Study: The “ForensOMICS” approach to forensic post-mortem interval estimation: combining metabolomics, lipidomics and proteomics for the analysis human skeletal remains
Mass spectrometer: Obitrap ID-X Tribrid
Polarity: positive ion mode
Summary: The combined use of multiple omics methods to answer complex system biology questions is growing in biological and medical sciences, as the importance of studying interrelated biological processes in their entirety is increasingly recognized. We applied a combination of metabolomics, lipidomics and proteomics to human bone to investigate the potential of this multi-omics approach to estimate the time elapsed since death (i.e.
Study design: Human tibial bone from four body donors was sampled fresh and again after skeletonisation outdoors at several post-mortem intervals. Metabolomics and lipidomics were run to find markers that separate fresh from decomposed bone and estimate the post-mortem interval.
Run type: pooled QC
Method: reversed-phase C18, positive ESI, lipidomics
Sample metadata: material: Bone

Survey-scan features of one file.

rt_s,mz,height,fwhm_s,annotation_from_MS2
168,524.3711,4.8e7,6,LPC 18:0; C26H54NO7P [M+H]+
168,813.5722,1.0e7,5,
168,835.5853,8.8e6,5,
168,857.5981,5.7e6,6,
168,1008.7391,4.5e6,5,
168,879.6111,3.1e6,7,
168,578.0784,2.6e6,9,
168,1052.7652,2.5e6,7,
169,513.3872,5.1e6,7,
169,563.0683,3.3e6,8,
169,548.3932,4.6e6,7,
170,814.0738,1.0e7,5,
170,491.3743,4.0e6,6,
170,964.7131,5.1e6,5,
170,1036.7704,2.7e6,6,
170,992.7441,2.7e6,5,
170,948.7181,2.5e6,6,
170,1124.8227,2.4e6,6,
170,1080.7967,2.3e6,5,
172,769.5462,2.6e7,3,
172,791.5590,1.8e7,6,
172,755.5306,5.0e6,3,
172,920.6866,4.4e6,5,
172,571.9303,4.2e6,8,
172,533.7177,4.1e6,5,
172,777.5436,4.0e6,3,
172,482.3245,3.8e6,4,
172,527.4025,3.6e6,11,
172,614.4833,3.6e6,3,
172,658.5101,3.3e6,3,
172,512.4157,2.9e6,2,
172,519.0427,2.9e6,7,
172,549.9174,2.7e6,10,
172,799.5567,2.7e6,3,
172,469.3610,2.6e6,5,
172,505.3901,2.6e6,7,
172,430.3893,2.5e6,4,C25H52NO4+
172,702.5359,2.5e6,3,
173,747.5335,1.7e7,7,
173,876.6606,3.0e6,6,
177,431.3847,3.5e6,6,
180,703.5072,2.5e7,6,
180,725.5204,1.7e7,10,
180,832.6346,3.3e6,4,
181,628.1944,1.2e7,4,
182,681.4942,3.3e7,6,
182,659.4811,2.8e7,5,
182,656.2258,1.2e7,4,
182,704.5103,8.2e6,6,
182,788.6085,4.6e6,3,
182,705.0118,3.0e6,4,
182,658.5099,3.0e6,6,
182,777.5436,2.9e6,6,
182,857.5980,2.6e6,4,
182,702.5358,2.4e6,3,
182,800.0584,2.3e6,4,
187,637.4680,1.8e7,6,
188,615.4547,1.4e7,7,
191,593.4415,1.0e7,8,
191,743.5128,5.6e6,7,
193,742.5096,1.6e7,7,
193,594.4447,2.6e6,8,
194,571.4284,1.2e7,5,
195,1124.8224,1.2e7,3,
195,1080.7965,8.0e6,3,
195,747.4653,7.8e6,2,
195,1168.8483,6.3e6,3,
195,1129.7778,4.9e6,2,
195,835.5853,3.5e6,4,
195,1085.7515,3.3e6,2,
195,658.5100,2.9e6,3,
195,992.7434,2.8e6,3,
195,487.3609,2.8e6,3,
195,948.7179,2.7e6,3,
195,1173.8042,2.5e6,2,
195,531.3867,2.4e6,2,
195,746.5621,2.3e6,2,
195,985.5755,2.3e6,5,
195,443.3349,2.3e6,2,
196,549.4157,5.0e6,10,
196,413.3242,3.6e6,5,
196,549.3758,3.5e6,5,
199,589.4434,3.3e6,7,
199,693.4543,2.6e6,4,
201,527.4027,6.3e6,6,
201,691.5115,5.0e6,6,
201,1036.7700,5.6e6,5,
201,665.4959,4.0e6,10,
203,505.3901,5.4e6,6,
204,992.7439,4.6e6,6,
208,483.3768,2.4e6,7,
208,948.7179,2.9e6,9,
211,904.6916,4.6e6,5,
212,702.2130,1.2e7,5,
212,730.2443,4.6e6,6,
216,860.6654,4.1e6,7,
220,816.6396,4.1e6,5,C42H90NO13+
224,436.3424,2.3e6,3,
226,772.6137,2.9e6,7,
227,386.3425,2.6e6,6,
